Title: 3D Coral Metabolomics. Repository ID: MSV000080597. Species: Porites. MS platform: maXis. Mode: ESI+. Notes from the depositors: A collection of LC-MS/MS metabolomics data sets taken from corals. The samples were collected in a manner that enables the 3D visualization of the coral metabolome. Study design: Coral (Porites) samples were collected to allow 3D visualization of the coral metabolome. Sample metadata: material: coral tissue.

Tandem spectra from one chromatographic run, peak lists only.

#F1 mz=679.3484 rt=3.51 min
Mass: 186.0819,351.1645,351.2184,351.2291,352.1691,353.1650,402.0119,438.8498,444.1963,480.1989
Abund: 236,999,92,97,279,161,118,110,112,100

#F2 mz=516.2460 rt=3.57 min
Mass: 80.9313,113.0463,171.0700,186.0799,291.1413,321.8797,335.1325,351.1629,352.1659,516.2451
Abund: 116,103,97,132,103,97,504,425,194,999

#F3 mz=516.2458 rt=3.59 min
Mass: 80.9349,186.0814,286.1194,335.1341,336.1382,351.1648,352.1736,413.1895,414.1855,516.2437
Abund: 60,121,54,457,113,307,112,60,107,999

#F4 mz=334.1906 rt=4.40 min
Mass: 49.9495,105.0200,149.0512,187.1028,202.1167,203.1265,242.1794,316.1761,319.1790,334.1891
Abund: 185,212,420,148,451,235,159,194,177,999

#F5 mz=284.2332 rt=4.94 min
Mass: 172.1049,186.1212,187.1263,188.1337,200.1348,201.1402,212.1362,213.1418,282.2165,284.2323
Abund: 160,999,363,221,298,122,124,93,169,703

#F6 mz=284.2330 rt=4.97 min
Mass: 172.1049,173.1057,186.1199,186.1588,187.1284,187.1567,200.1370,201.1396,212.1366,284.2332
Abund: 218,76,906,70,418,98,444,117,133,999

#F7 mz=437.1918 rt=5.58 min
Mass: 147.0578,148.0382,157.1281,171.0728,174.0577,181.1014,219.0914,304.1180,343.1960,437.1919
Abund: 57,57,63,52,53,49,47,52,50,999

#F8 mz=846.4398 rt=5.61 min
Mass: 82.9796,119.0735,135.0693,281.1326,295.1201,415.2084,416.2167,431.2249,437.1934,768.4744
Abund: 174,500,376,334,149,999,544,145,380,142

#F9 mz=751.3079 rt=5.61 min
Mass: 131.0004,370.7547,416.2693,437.1916,437.2853,438.1947,439.1922,522.9362,540.8610,559.1161
Abund: 98,98,114,999,119,343,103,113,108,124

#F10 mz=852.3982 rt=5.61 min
Mass: 119.0728,125.0244,306.8418,375.2119,380.8664,385.1379,437.1908,438.1911,584.2190,621.6125
Abund: 137,162,147,160,179,169,999,324,142,140

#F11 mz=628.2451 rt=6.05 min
Mass: 191.0992,223.1349,285.2358,317.1962,402.7373,442.2959,500.3321,501.3382,502.3363,628.2469
Abund: 64,59,68,84,60,62,706,235,103,999

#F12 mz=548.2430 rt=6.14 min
Mass: 184.0615,277.1030,278.1042,291.1959,295.1154,347.1938,468.2837,469.2893,471.3168,548.2437
Abund: 109,472,123,107,173,124,999,230,114,149

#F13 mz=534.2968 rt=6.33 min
Mass: 132.0951,201.0843,267.0342,308.0379,332.2171,333.2151,337.1726,360.2094,429.1025,534.2952
Abund: 250,295,168,192,408,187,180,999,183,973

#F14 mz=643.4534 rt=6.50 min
Mass: 269.1107,317.2054,323.1411,349.2324,350.2386,351.2119,371.1556,393.1892,439.2419,553.2430
Abund: 68,377,114,999,184,68,71,70,74,103

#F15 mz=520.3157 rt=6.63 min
Mass: 192.8678,246.0026,379.1617,399.1817,429.1589,433.1906,479.1462,498.1451,503.3031,520.3163
Abund: 65,72,77,85,122,87,82,131,80,999

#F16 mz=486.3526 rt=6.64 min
Mass: 101.0448,104.0958,111.0724,136.0797,186.0791,209.1178,341.2234,342.1999,382.2839,486.3543
Abund: 121,148,114,119,130,123,119,166,115,999

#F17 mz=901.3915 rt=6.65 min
Mass: 163.1396,343.2162,344.2247,365.2060,366.2062,423.1888,427.1599,445.1617,446.1683,467.1451
Abund: 143,113,184,999,434,111,149,401,124,321

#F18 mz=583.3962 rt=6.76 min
Mass: 102.0385,124.0750,174.1077,183.1055,302.1248,303.0515,303.1887,304.1974,329.0059,427.2595
Abund: 74,125,70,71,68,82,999,172,78,68

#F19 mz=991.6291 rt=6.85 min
Mass: 354.2202,355.2171,460.2950,462.2986,478.3076,479.3114,480.3096,496.3213,497.3206,498.3210
Abund: 109,118,279,150,599,206,133,999,391,333

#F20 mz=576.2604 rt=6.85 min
Mass: 111.0663,147.0894,149.0585,166.1095,231.1678,282.1495,450.2633,518.2987,519.2980,520.2972
Abund: 148,110,132,112,138,126,122,999,759,415

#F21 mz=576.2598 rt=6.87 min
Mass: 124.9335,207.0964,315.1859,369.7877,388.0467,436.2061,482.2450,518.3022,519.3024,520.2936
Abund: 108,126,108,104,122,112,104,999,307,160

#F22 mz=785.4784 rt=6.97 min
Mass: 254.0524,339.2597,377.9549,399.2469,402.2593,404.2307,405.2372,406.2284,407.2313,484.2326
Abund: 49,55,51,44,47,999,138,274,75,45

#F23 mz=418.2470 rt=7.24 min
Mass: 105.0568,111.0661,120.9918,163.1530,232.0781,268.7682,288.0262,300.6752,306.1182,418.2481
Abund: 89,55,55,65,85,48,63,50,51,999

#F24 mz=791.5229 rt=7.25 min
Mass: 254.1576,255.1468,257.1427,266.2036,272.1757,360.2845,396.2649,397.2679,398.2631,418.2504
Abund: 80,235,83,102,263,124,999,418,351,103

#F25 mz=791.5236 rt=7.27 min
Mass: 255.1446,272.1754,274.1676,386.3176,396.2654,396.3173,397.2689,398.2632,399.2626,418.2460
Abund: 171,152,156,154,999,154,280,605,182,295

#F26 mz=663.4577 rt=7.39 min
Mass: 104.0952,331.2195,332.2261,333.2198,333.2525,349.2325,355.2219,356.2237,356.2852,357.2321
Abund: 91,757,95,96,90,82,999,475,120,98

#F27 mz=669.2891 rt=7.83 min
Mass: 198.8549,564.2734,565.2769,566.2789,582.2817,583.2813,620.2545,651.2714,652.2789,652.2961
Abund: 226,999,292,224,529,211,333,557,272,241

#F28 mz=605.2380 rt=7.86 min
Mass: 325.2041,326.2097,473.2038,498.2162,500.2104,545.2148,546.2211,547.2270,548.2372,605.2386
Abund: 669,418,310,261,352,640,837,647,509,999

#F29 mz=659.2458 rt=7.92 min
Mass: 237.1356,254.9785,301.1993,332.1140,599.2244,601.3276,627.2208,628.2172,641.2496,659.2449
Abund: 163,168,147,136,218,157,264,170,176,999

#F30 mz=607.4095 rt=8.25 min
Mass: 254.9846,302.3040,335.2984,376.2362,411.3642,417.1255,475.3238,503.1931,564.1585,607.4120
Abund: 150,154,147,159,138,154,150,136,136,999

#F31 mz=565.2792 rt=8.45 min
Mass: 209.0719,282.2661,310.3027,337.0884,477.2531,485.2293,490.2617,502.9931,538.2898,565.2820
Abund: 177,172,182,172,204,174,164,193,190,999

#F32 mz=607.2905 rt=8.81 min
Mass: 173.0887,203.1132,256.8229,447.2279,447.3148,487.2380,547.2699,548.2734,579.2993,607.2924
Abund: 81,76,89,74,74,92,163,124,100,999

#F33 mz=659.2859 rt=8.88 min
Mass: 82.9328,175.1298,190.0131,290.0105,358.7515,459.9108,542.2258,607.3443,629.2708,659.2775
Abund: 116,118,113,120,118,130,122,130,291,999

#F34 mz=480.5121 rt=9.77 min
Mass: 184.8826,198.8550,219.0476,228.2283,243.1242,299.0610,312.3232,337.1059,354.6590,480.5124
Abund: 161,100,195,153,104,117,100,271,107,999

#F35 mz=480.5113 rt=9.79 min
Mass: 123.0672,151.0016,163.1379,167.0588,184.8871,206.8875,228.2277,256.2583,337.1077,480.5129
Abund: 64,68,65,70,67,66,131,130,122,999

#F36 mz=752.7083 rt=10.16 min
Mass: 254.8176,374.7327,376.7314,425.7430,427.7424,428.7027,430.6976,432.6908,434.6850,488.6555
Abund: 290,438,306,232,290,340,999,182,299,828

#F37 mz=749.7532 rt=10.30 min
Mass: 256.8070,372.7370,374.7314,376.7340,427.7348,428.7017,430.6928,432.6913,480.7421,485.6972
Abund: 311,709,764,320,516,198,999,730,214,272

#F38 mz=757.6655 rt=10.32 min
Mass: 256.8141,258.8200,432.6940,434.6906,488.6522,490.6512,492.6518,544.6077,546.6103,548.6091
Abund: 382,230,332,635,291,999,311,251,364,315

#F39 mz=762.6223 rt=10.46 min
Mass: 198.8548,256.8143,314.7729,430.7015,432.6906,488.6562,490.6511,546.6146,548.6165,550.6109
Abund: 355,432,355,336,873,592,336,724,999,487

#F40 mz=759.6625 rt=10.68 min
Mass: 256.8136,372.7276,374.7328,428.6924,432.6923,486.6608,490.6506,492.6507,546.6169,548.6085
Abund: 187,187,195,285,269,269,999,275,301,259

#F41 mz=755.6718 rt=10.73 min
Mass: 258.8100,374.7242,430.6938,432.6964,434.6902,486.6540,488.6535,490.6515,492.6526,544.6078
Abund: 264,266,370,512,493,254,999,430,300,205

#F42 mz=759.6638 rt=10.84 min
Mass: 256.8141,372.7277,374.7315,428.7014,430.6962,436.6872,488.6541,546.6127,548.6131,550.6050
Abund: 408,519,473,395,849,398,604,891,999,509

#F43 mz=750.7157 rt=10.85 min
Mass: 376.7291,428.6952,429.7273,430.6957,432.6925,434.6855,483.7027,485.6993,486.6669,488.6589
Abund: 372,307,351,909,999,419,252,345,362,313

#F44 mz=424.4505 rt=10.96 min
Mass: 107.9581,166.1480,172.1628,174.0842,200.2002,201.1943,224.1493,228.2262,408.2665,424.4482
Abund: 164,118,157,138,193,118,138,186,135,999

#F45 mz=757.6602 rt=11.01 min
Mass: 254.8115,312.7784,372.7241,430.6946,432.6877,488.6550,538.5789,544.6130,546.6151,548.6029
Abund: 229,259,247,559,612,999,221,325,388,279

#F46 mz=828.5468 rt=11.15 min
Mass: 124.0789,162.0957,165.1041,166.0898,167.0902,167.1203,168.0983,169.1050,452.8393,661.5718
Abund: 213,88,410,999,210,95,106,91,91,92

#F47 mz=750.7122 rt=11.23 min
Mass: 254.8214,372.7366,374.7355,425.7410,428.6993,430.6935,432.6959,434.6865,486.6547,488.6582
Abund: 281,369,271,228,337,999,563,218,305,299

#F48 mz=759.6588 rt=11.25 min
Mass: 198.8586,254.8185,258.8146,430.6926,432.6964,486.6547,488.6544,490.6512,546.6090,548.6088
Abund: 358,347,489,553,373,495,626,990,431,999

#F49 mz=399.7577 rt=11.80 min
Mass: 100.0682,181.1154,196.8561,198.8523,200.8535,206.8822,256.1201,339.0703,383.2263,397.3014
Abund: 734,734,724,999,632,622,775,642,663,734

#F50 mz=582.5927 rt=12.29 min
Mass: 196.8600,226.9648,256.8170,281.2885,282.2730,283.2768,299.3020,300.3038,413.2100,495.7975
Abund: 128,126,124,300,999,174,643,183,128,130

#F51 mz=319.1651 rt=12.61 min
Mass: 80.9337,132.0661,147.0901,173.0898,212.1007,213.1095,237.1076,238.1034,279.1271,319.1652
Abund: 154,137,151,161,163,396,247,384,133,999

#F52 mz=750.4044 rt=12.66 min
Mass: 254.8182,256.8137,372.7349,376.7296,432.6937,483.6984,709.3748,710.3753,711.3759,712.3821
Abund: 457,234,279,172,190,178,999,308,245,199

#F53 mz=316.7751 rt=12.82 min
Mass: 138.8984,200.1474,203.0688,208.8803,213.1092,256.1114,258.8159,263.1158,264.7402,315.1799
Abund: 756,644,616,551,915,644,560,644,560,999

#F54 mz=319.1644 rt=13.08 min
Mass: 107.0475,196.0812,212.0957,213.1068,222.0925,237.1071,238.1064,278.1377,279.1349,319.1635
Abund: 211,74,123,426,79,124,145,209,86,999

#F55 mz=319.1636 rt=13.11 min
Mass: 88.0630,212.0982,213.1064,236.1630,237.1069,238.1142,261.1094,278.1363,279.1375,319.1631
Abund: 77,190,554,72,237,108,88,246,85,999

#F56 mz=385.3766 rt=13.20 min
Mass: 123.1203,129.0625,161.0676,188.9978,227.1265,242.9570,261.1164,321.1536,324.3221,325.3567
Abund: 161,129,118,114,127,123,175,145,999,129
